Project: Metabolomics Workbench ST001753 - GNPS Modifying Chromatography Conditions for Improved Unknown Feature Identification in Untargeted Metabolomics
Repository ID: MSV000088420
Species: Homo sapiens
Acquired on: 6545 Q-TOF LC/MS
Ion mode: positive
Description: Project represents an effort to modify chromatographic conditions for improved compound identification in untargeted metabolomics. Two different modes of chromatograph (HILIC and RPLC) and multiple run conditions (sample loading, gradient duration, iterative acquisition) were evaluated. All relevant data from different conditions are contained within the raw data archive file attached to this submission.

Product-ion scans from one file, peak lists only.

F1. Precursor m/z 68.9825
41.038,1.00

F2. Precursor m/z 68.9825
42.031,0.97
54.034,1.00
68.985,0.22

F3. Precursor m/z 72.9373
41.040,0.07
42.011,0.02
42.034,0.03
44.049,0.02
45.034,0.11
55.935,0.80
72.937,1.00

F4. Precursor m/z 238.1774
65.037,0.11
68.058,0.46
120.973,0.23
133.895,0.15
135.072,0.05
136.073,0.17
140.106,1.00
140.157,0.04
152.899,0.14
176.885,0.22
178.080,0.17
191.827,0.14
193.000,0.42
194.090,0.11
194.131,0.89
194.172,0.04
194.200,0.03
194.902,0.24
220.867,0.38
220.932,0.62
221.003,0.02
221.068,0.11
222.212,0.03
238.177,0.75

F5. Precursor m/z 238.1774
55.053,0.33
58.064,0.86
68.058,0.59
86.094,0.12
97.100,0.31
119.085,1.00
119.128,0.03
122.988,0.11
133.087,0.56
138.980,0.23
141.993,0.30
161.120,0.08
162.826,0.37
162.963,0.26
164.828,0.22
164.891,0.29
179.037,0.35
206.953,0.16
220.168,0.49
220.201,0.05
220.934,0.27

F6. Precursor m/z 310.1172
44.050,0.36
85.029,0.04
103.054,0.22
119.049,0.54
120.049,0.03
133.063,0.02
134.990,0.02
193.097,0.03
210.087,0.02
222.091,0.14
235.119,0.03
250.086,0.40
260.045,0.04
265.106,0.02
278.183,0.02
292.096,1.00
293.100,0.10

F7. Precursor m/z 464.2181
58.040,0.02
86.098,0.01
93.072,0.01
120.078,0.02
132.075,0.01
134.987,0.01
135.093,0.01
152.070,0.01
164.211,0.01
195.057,0.01
250.140,0.02
279.142,0.02
283.105,0.01
283.138,0.02
288.157,0.01
289.098,0.01
290.744,0.01
297.125,0.04
299.696,0.02
319.039,0.01
333.157,0.01
335.047,0.02
343.127,0.11
344.125,0.02
346.186,0.01
366.262,0.02
383.729,0.03
392.814,0.01
404.189,0.03
413.689,0.01
413.807,0.02
413.840,0.03
419.161,0.01
446.202,0.01
448.187,0.01
464.216,1.00

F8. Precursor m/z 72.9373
41.013,0.01
42.034,0.02
43.018,0.03
44.996,0.04
45.034,0.10
45.053,0.02
55.935,0.70
55.963,0.02
72.937,1.00

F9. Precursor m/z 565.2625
70.063,0.02
81.070,0.01
110.072,0.01
141.018,0.01
184.071,0.01
187.087,0.01
199.020,0.01
225.162,0.01
233.071,0.01
256.773,0.01
263.076,0.01
330.787,0.01
355.106,0.01
369.123,0.02
389.228,0.26
390.231,0.02
455.224,0.01
455.797,0.01
458.103,0.01
480.804,0.01
511.319,0.01
528.742,0.01
536.792,0.01
547.009,0.01
547.212,0.01
553.923,0.01
565.260,1.00

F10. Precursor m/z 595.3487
122.095,0.01
197.087,0.01
320.197,0.01
345.181,0.04
405.203,0.01
461.163,0.01
470.262,0.16
536.938,0.01
543.040,0.01
595.346,1.00

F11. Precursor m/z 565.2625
70.064,0.03
389.229,1.00
390.232,0.12
483.118,0.03
484.116,0.02
565.260,0.48

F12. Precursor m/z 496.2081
166.086,0.05
194.082,0.03
225.074,0.02
243.111,0.04
255.111,0.04
267.088,0.03
285.122,0.23
301.117,0.26
302.125,0.05
303.132,1.00
304.133,0.07
478.193,0.02

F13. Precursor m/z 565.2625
115.958,0.02
199.020,0.03
389.229,1.00
390.233,0.13
565.261,0.47

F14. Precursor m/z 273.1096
46.065,0.19
51.941,0.15
69.035,0.13
71.050,0.26
85.029,0.35
85.945,0.29
98.952,0.14
105.068,0.12
106.063,0.14
116.965,0.29
119.084,0.26
121.891,0.11
127.085,0.30
133.064,0.04
143.084,0.31
154.892,0.30
162.904,0.06
164.873,1.00
165.869,0.10
168.862,0.31
182.897,0.09
184.863,0.05
188.069,0.10
194.880,0.16
196.863,0.15
197.133,0.18
210.914,0.07
212.105,0.25
215.079,0.25
245.022,0.20
273.106,0.93

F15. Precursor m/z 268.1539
70.066,0.06
84.934,0.03
100.082,0.06
117.068,0.03
118.075,0.03
133.978,0.11
145.100,0.44
146.932,0.06
149.131,0.07
167.858,0.11
173.096,1.00
177.091,0.44
178.029,0.03
179.836,0.02
190.072,0.10
191.107,0.14
205.120,0.38
212.883,0.04
233.118,0.82
250.043,0.02

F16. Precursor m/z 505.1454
113.964,0.34
133.101,0.02
154.989,0.16
193.919,0.69
202.996,0.03
234.945,0.18
253.192,0.02
325.123,0.06
343.135,0.73
344.138,0.03
384.158,0.06
423.091,1.00
424.093,0.09
464.115,0.09

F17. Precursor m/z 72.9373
43.018,0.02
44.996,0.05
45.034,0.10
49.964,0.03
55.054,0.02
55.935,0.87
72.937,1.00

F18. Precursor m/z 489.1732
70.065,0.03
100.110,0.02
102.055,0.03
136.920,0.16
177.947,0.32
229.146,0.02
249.078,0.02
253.192,0.03
327.156,0.03
407.119,1.00
408.126,0.05
409.053,0.03

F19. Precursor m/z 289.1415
55.016,0.07
55.052,0.05
67.055,0.15
96.935,0.03
108.044,0.11
111.043,0.24
164.870,0.21
200.154,0.28
200.206,0.02
201.033,0.08
208.879,0.14
218.054,0.03
243.097,0.04
245.097,0.21
246.104,0.09
257.113,1.00
289.140,0.16

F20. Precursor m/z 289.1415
51.939,0.07
84.961,0.04
97.103,0.06
107.063,0.07
117.068,0.12
123.079,0.11
135.119,0.12
147.082,0.04
160.116,0.07
166.871,0.07
172.034,0.11
174.014,0.10
197.131,0.08
201.055,0.03
215.005,0.08
215.180,0.05
215.862,0.04
229.204,0.04
257.112,1.00
258.114,0.17
271.104,0.03
272.201,0.08
289.138,0.11

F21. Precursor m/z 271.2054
43.056,0.14
79.054,0.32
81.070,0.55
83.086,0.17
84.960,0.36
85.064,0.14
91.055,0.15
93.070,0.32
95.085,0.20
97.065,0.68
107.084,0.33
109.101,0.31
119.086,0.20
121.101,0.17
133.101,0.17
135.117,0.22
143.085,0.12
145.101,0.31
147.118,0.54
157.100,0.12
159.115,0.42
161.131,0.44
163.112,0.14
171.116,0.26
173.132,0.13
175.149,0.26
179.074,0.31
183.116,0.17
197.133,0.24
199.146,0.12
211.146,0.41
213.162,0.55
227.177,0.19
229.194,0.14
253.194,1.00
271.207,0.54

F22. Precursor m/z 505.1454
72.937,0.03
113.963,0.41
154.990,0.17
193.920,0.81
193.993,0.02
202.996,0.03
234.947,0.20
253.192,0.05
325.123,0.06
343.133,0.66
344.138,0.11
384.161,0.05
385.162,0.02
415.030,0.02
423.091,1.00
424.093,0.15
464.120,0.05
465.120,0.03
467.881,0.02

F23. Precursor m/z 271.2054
56.965,0.43
79.053,0.20
81.070,0.35
84.960,0.30
85.065,0.17
93.070,0.46
95.086,0.46
97.065,1.00
105.069,0.29
107.086,0.24
109.098,0.16
119.085,0.30
121.100,0.32
133.100,0.30
135.116,0.27
143.086,0.17
145.100,0.31
147.116,0.79
155.084,0.23
157.099,0.40
159.116,0.42
161.132,0.39
163.112,0.17
171.116,0.46
175.146,0.20
179.073,0.34
185.128,0.20
189.128,0.37
197.133,0.36
203.145,0.16
213.163,0.95
227.178,0.37
229.193,0.14
243.198,0.14
253.194,0.88
271.203,0.78

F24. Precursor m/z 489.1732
56.967,0.04
113.963,0.03
136.921,0.16
173.132,0.02
177.948,0.29
218.858,0.03
227.118,0.02
270.197,0.02
309.155,0.04
327.161,0.03
373.036,0.03
392.265,0.02
407.120,1.00
407.732,0.02
408.092,0.03
408.122,0.08
444.082,0.02

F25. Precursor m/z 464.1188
94.075,0.03
113.965,0.07
143.083,0.03
161.969,0.12
193.996,0.03
195.099,0.04
213.164,0.03
249.033,0.02
253.191,0.05
289.142,0.04
297.121,0.02
325.122,0.10
343.018,0.02
343.133,1.00
344.138,0.09
391.137,0.06
391.879,0.02
395.829,0.05
423.091,0.60
424.092,0.04
432.144,0.02

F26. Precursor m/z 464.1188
55.055,0.03
74.046,0.02
81.071,0.05
83.047,0.04
98.071,0.04
113.962,0.11
129.067,0.03
161.969,0.06
162.972,0.02
193.919,0.06
193.997,0.08
208.970,0.03
253.195,0.13
271.203,0.02
289.176,0.04
297.119,0.04
321.089,0.03
325.124,0.19
343.134,1.00
344.135,0.20
367.160,0.03
384.159,0.03
391.144,0.08
423.091,0.44
424.090,0.08
424.887,0.02
442.008,0.04

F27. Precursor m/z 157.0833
46.995,0.52
51.943,0.34
52.948,1.00
56.943,0.12
67.001,0.12
72.987,0.05
79.944,0.04
81.989,0.13
83.932,0.32
94.942,0.17
96.936,0.68
97.067,0.19
102.956,0.05
105.071,0.09
111.078,0.16
124.956,0.35
128.061,0.15
129.066,0.06
130.061,0.15
142.075,0.43

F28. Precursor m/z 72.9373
41.038,0.02
45.034,0.12
55.935,0.78
72.937,1.00

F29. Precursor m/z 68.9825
41.039,1.00
41.064,0.03
42.033,0.18

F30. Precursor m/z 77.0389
46.987,1.00
47.013,0.03
50.016,0.24
51.023,0.50
58.940,0.11
77.039,0.24

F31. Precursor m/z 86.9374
42.966,0.08
53.940,0.36
55.935,0.26
56.943,0.17
69.934,0.72
70.942,1.00
86.936,0.04

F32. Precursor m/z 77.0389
46.988,0.64
51.023,1.00
51.049,0.03
55.934,0.15
58.995,0.06

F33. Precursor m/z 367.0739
185.095,0.16
241.030,1.00
242.034,0.07
282.057,0.04

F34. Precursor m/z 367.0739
185.095,0.21
241.030,1.00
242.034,0.07
282.033,0.02
282.053,0.04

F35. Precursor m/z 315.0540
40.970,0.03
56.964,0.03
70.981,0.28
84.960,0.18
184.086,0.04
185.093,0.03
195.050,0.03
197.025,0.04
223.042,0.26
224.010,0.04
225.058,1.00
239.031,0.03
240.022,0.09
241.050,0.03
242.037,0.04
269.047,0.86
271.060,0.04
315.055,0.06

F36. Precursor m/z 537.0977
111.078,0.01
173.131,0.01
181.058,0.01
185.095,0.28
186.099,0.01
215.088,0.01
253.080,0.01
267.075,0.01
289.051,0.01
295.087,0.01
309.018,0.17
310.019,0.01
352.211,0.01
361.232,0.01
416.030,0.01
505.146,0.04
505.716,0.01
506.152,0.01
537.096,1.00

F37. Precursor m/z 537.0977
43.019,0.01
86.098,0.01
100.063,0.01
167.084,0.01
168.087,0.01
185.095,0.41
307.050,0.03
307.080,0.02
309.017,0.13
310.020,0.01
496.510,0.01
505.140,0.01
506.143,0.01
537.096,1.00

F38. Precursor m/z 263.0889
43.019,0.97
43.040,0.06
67.052,0.33
95.047,0.36
95.085,0.68
119.082,0.13
125.095,0.28
137.004,0.50
146.988,0.13
147.008,0.06
158.058,0.25
159.067,1.00
172.998,0.14
177.075,0.19
185.115,0.10
186.094,0.15
188.999,0.25
189.157,0.32
204.983,0.52
221.057,0.06
238.006,0.15
245.081,0.13
248.021,0.13

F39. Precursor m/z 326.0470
97.968,0.03
185.096,1.00
186.100,0.05
196.020,0.03
204.022,0.03
206.039,0.02
209.081,0.02
222.033,0.16
236.067,0.03
241.030,0.97
250.028,0.06

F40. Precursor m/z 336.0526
88.076,0.03
113.964,0.02
151.111,0.03
178.978,0.05
179.014,0.07
191.014,0.15
202.044,0.05
205.030,0.03
207.046,0.19
209.025,0.17
223.005,0.04
233.025,0.09
246.034,0.14
249.020,0.09
251.035,0.59
253.015,1.00
254.017,0.05
274.051,0.03
277.014,0.04
